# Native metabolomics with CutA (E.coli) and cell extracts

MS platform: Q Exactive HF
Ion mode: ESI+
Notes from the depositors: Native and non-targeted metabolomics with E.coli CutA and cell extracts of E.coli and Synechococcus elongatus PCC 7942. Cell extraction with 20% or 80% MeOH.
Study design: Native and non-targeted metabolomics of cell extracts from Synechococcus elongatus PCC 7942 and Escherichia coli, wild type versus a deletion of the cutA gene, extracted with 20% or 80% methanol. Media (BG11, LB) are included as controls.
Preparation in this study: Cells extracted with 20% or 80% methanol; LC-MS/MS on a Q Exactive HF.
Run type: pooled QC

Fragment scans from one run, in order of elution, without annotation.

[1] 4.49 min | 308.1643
strong (>30%): 308.1647 72.0815
medium (5-30%): 235.0751 237.0896 191.0856 58.0657
weak (<5%): 261.1459 258.0762 225.7736 199.0217 146.1824 199.0855

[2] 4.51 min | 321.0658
strong (>30%): 229.0186 199.0077
medium (5-30%): 211.0079 154.9821 172.9919 220.8572 180.9967 192.1438 168.9971
weak (<5%): 193.8858 109.9893 154.9939

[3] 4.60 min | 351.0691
strong (>30%): 351.0685 205.0845 173.0949
medium (5-30%): 303.3192 187.1888 225.2573 57.9286

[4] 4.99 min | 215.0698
strong (>30%): 215.0699 74.0971
medium (5-30%): 197.1287 116.0530 97.1017 83.0863 179.1190 106.9163 158.1168 106.8671

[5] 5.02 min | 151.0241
strong (>30%): 151.0242 109.0647
medium (5-30%): 72.9331 91.0583

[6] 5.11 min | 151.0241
strong (>30%): 151.0241 93.0373 109.0651
medium (5-30%): 75.0267

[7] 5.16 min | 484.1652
strong (>30%): 484.1649 298.1308
medium (5-30%): 266.1406 248.1026
weak (<5%): 225.7776 468.9417 149.0721 451.9310 304.1718 85.0155

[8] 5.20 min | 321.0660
strong (>30%): 229.0188 199.0082 154.9814
medium (5-30%): 211.0088 180.9973 172.9926 225.7599 216.0198

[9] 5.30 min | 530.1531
strong (>30%): 530.1518
medium (5-30%): 279.1482 280.1573 251.1543 502.1191 261.1381 252.1618 384.1675 458.1333 224.1311 356.1350 225.7712 324.1475
weak (<5%): 306.0955 120.0495

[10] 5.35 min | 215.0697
strong (>30%): 215.0694 74.0970 197.1275
medium (5-30%): 83.0860 87.0257

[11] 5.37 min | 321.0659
strong (>30%): 229.0188 199.0085
medium (5-30%): 154.9819 211.0083 180.9972 220.8506 220.8820 220.9267 172.9909 106.0464
weak (<5%): 229.0430

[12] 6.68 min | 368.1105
strong (>30%): 368.1098 350.0995
medium (5-30%): 303.3209
weak (<5%): 83.9966 121.0425

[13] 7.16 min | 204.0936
strong (>30%): 204.0927
weak (<5%): 139.6485 59.5346 148.5585 61.4092 51.4002

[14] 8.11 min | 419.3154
strong (>30%): 71.0861 149.0233 85.1015 57.0705

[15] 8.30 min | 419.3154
strong (>30%): 71.0861 149.0233 85.1017 57.0706

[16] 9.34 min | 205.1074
strong (>30%): 171.0139
medium (5-30%): 155.0190 197.0659 153.0038
weak (<5%): 179.0552

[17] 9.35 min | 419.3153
strong (>30%): 71.0862 149.0233 57.0706 85.1017
medium (5-30%): 207.9245 112.9786 63.0019
weak (<5%): 198.8021

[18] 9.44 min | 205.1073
strong (>30%): 171.0138
medium (5-30%): 155.0190 197.0659 153.0033
weak (<5%): 181.0706 137.0089

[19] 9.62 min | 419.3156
strong (>30%): 71.0862 149.0235 57.0706 85.1017
medium (5-30%): 303.3088 303.3396 234.2863 332.1262 79.0721 82.8684

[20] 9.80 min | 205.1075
strong (>30%): 171.0139
medium (5-30%): 155.0190 197.0661 153.0031

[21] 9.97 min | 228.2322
strong (>30%): 228.2320
medium (5-30%): 154.9820 199.0085 153.9858
weak (<5%): 57.0704 211.0095 172.9928 142.9825 168.9968 225.7698 180.9981 89.8600 56.0738

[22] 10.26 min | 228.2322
strong (>30%): 228.2321
medium (5-30%): 154.9818 199.0081 142.9819
weak (<5%): 172.9929 57.0705 168.9992 211.0087 153.9853 198.0111

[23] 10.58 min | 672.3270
strong (>30%): 268.0966
medium (5-30%): 286.1073 314.1377

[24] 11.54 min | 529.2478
strong (>30%): 219.1741
medium (5-30%): 529.2474 156.0759 156.0117 93.0575
weak (<5%): 108.0444 303.3342 218.0206 516.5295 257.1017

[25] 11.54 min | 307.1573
strong (>30%): 229.0010 214.9855 213.0064
medium (5-30%): 247.0120 257.0326 197.0121 198.9905 232.9959 241.0381 255.0538 239.0582 230.9808 225.0425 307.1568 248.9912 267.0901
weak (<5%): 275.0450 210.9932

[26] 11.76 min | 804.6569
strong (>30%): 74.0970
medium (5-30%): 57.0706 303.3268
weak (<5%): 757.5015 289.8461 298.1924 404.2302 66.0923

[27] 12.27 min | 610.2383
strong (>30%): 74.0970
medium (5-30%): 57.0705 282.2801 225.8392 237.7787 351.7883 174.0106

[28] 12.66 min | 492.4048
strong (>30%): 74.0971
medium (5-30%): 57.0705 221.0141
weak (<5%): 226.2375

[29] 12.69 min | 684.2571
strong (>30%): 74.0970
medium (5-30%): 221.0722 57.0705 91.0577 126.8643
weak (<5%): 554.5454

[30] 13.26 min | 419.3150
strong (>30%): 149.0234 71.0862 57.0706 85.1017
medium (5-30%): 303.3147
weak (<5%): 222.0709 301.1782 52.0600
